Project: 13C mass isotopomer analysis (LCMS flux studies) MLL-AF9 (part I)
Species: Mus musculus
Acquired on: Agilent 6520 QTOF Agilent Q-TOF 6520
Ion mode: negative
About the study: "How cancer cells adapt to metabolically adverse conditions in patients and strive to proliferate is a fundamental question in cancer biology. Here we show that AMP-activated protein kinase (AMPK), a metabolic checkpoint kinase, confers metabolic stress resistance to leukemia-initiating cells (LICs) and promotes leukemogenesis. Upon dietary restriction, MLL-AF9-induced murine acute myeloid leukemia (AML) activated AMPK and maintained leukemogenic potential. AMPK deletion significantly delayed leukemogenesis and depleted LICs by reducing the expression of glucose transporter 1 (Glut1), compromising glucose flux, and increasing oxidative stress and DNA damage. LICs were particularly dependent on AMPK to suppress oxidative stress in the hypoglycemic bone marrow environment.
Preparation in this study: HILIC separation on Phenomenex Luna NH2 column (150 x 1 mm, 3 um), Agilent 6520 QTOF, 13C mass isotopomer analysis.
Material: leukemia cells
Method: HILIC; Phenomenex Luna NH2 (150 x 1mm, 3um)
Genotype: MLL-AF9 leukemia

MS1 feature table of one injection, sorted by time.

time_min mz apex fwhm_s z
15.59 192.989 1.5e3 11 -
15.59 1062.160 1.5e3 6 -
15.59 518.066 1.4e3 9 -
15.59 675.117 1.2e3 7 -
15.60 509.121 4.0e3 8 2
15.60 419.986 3.5e3 6 -
15.60 407.017 3.4e3 9 1
15.60 1019.250 3.1e3 8 1
15.60 444.027 2.0e3 9 -
15.60 753.082 1.7e3 7 1
15.60 773.057 1.6e3 8 -
15.60 428.053 1.4e3 8 -
15.60 528.004 1.3e3 10 -
15.60 406.154 1.2e3 10 -
15.62 368.036 2.3e3 9 -
15.62 463.968 1.5e3 10 -
15.64 461.973 2.3e3 11 -
15.64 71.014 1.3e3 10 -
15.65 115.003 6.2e3 9 -
15.65 237.022 3.8e3 8 -
15.65 218.015 3.6e3 7 -
15.65 148.991 3.3e3 6 -
15.65 668.788 2.2e3 9 2
15.65 583.083 1.7e3 7 1
15.67 948.398 5.4e3 8 1
15.67 120.012 3.1e3 13 -
15.67 238.022 2.7e3 8 -
15.67 601.321 2.4e3 9 1
15.69 1104.545 1.9e3 9 1
15.69 288.942 1.8e3 12 -
15.69 587.305 1.7e3 8 1
15.69 234.922 1.5e3 10 -
15.70 271.097 1.4e3 13 -
15.70 489.275 1.4e3 11 -
15.70 258.001 1.3e3 6 -
15.72 257.924 4.1e3 23 -
15.72 134.865 2.5e3 37 -
15.72 559.274 1.4e3 12 -
15.74 286.911 2.9e3 20 -
15.74 132.867 2.4e3 58 -
15.74 816.383 1.8e3 8 -
15.74 345.091 1.4e3 14 -
15.74 327.027 1.4e3 9 -
15.74 573.299 1.3e3 6 -
15.74 331.921 1.3e3 10 -
15.75 210.931 3.6e3 19 -
15.75 85.029 3.2e3 9 -
15.75 817.370 1.9e3 9 -
15.75 470.251 1.5e3 12 1
15.77 443.129 3.8e3 20 1
15.77 332.915 2.5e3 22 -
15.77 272.021 2.1e3 8 -
15.77 331.917 1.5e3 25 -
15.77 318.074 1.3e3 5 -
15.79 330.918 5.1e3 20 -
15.79 442.134 2.9e3 20 -
15.79 1015.438 2.3e3 8 1
15.79 233.924 1.8e3 15 -
15.79 174.954 1.7e3 9 -
15.79 311.909 1.5e3 15 -
15.79 195.810 1.4e3 27 -
15.80 519.109 2.6e3 19 -
15.80 314.905 2.1e3 20 -
15.80 162.838 1.8e3 25 -
15.80 503.271 1.6e3 79 -
15.80 805.324 1.4e3 9 -
15.80 515.280 1.3e3 29 -
15.80 380.903 1.3e3 23 -
15.82 276.930 2.3e3 20 1
15.82 168.040 1.6e3 9 -
15.82 122.906 1.6e3 8 -
15.82 521.109 1.3e3 21 1
15.84 821.377 1.3e3 8 1
15.84 628.053 1.3e3 9 -
15.84 313.906 1.2e3 16 -
15.85 312.907 4.5e3 17 -
15.85 285.099 1.5e3 67 -
15.85 327.033 1.3e3 14 -
15.85 465.163 1.3e3 64 -
15.87 247.041 5.3e3 37 -
15.87 336.897 3.4e3 19 -
15.87 197.807 1.7e3 39 -
15.87 470.255 1.7e3 18 -
15.87 271.156 1.6e3 40 -
15.89 578.236 3.5e3 8 2
15.89 655.108 3.0e3 7 -
15.89 649.099 3.0e3 9 1
15.89 304.061 2.6e3 15 -
15.89 554.123 2.1e3 9 1
15.89 160.841 1.6e3 40 -
15.89 195.033 1.3e3 13 -
15.89 199.804 1.3e3 24 -
15.90 487.278 2.3e3 31 -
15.90 775.359 1.7e3 9 2
15.90 338.049 1.7e3 10 -
15.90 197.805 1.6e3 14 -
15.90 143.045 1.6e3 15 -
15.90 178.841 1.4e3 42 -
15.92 1157.480 2.5e3 9 1
15.92 635.248 2.1e3 25 -
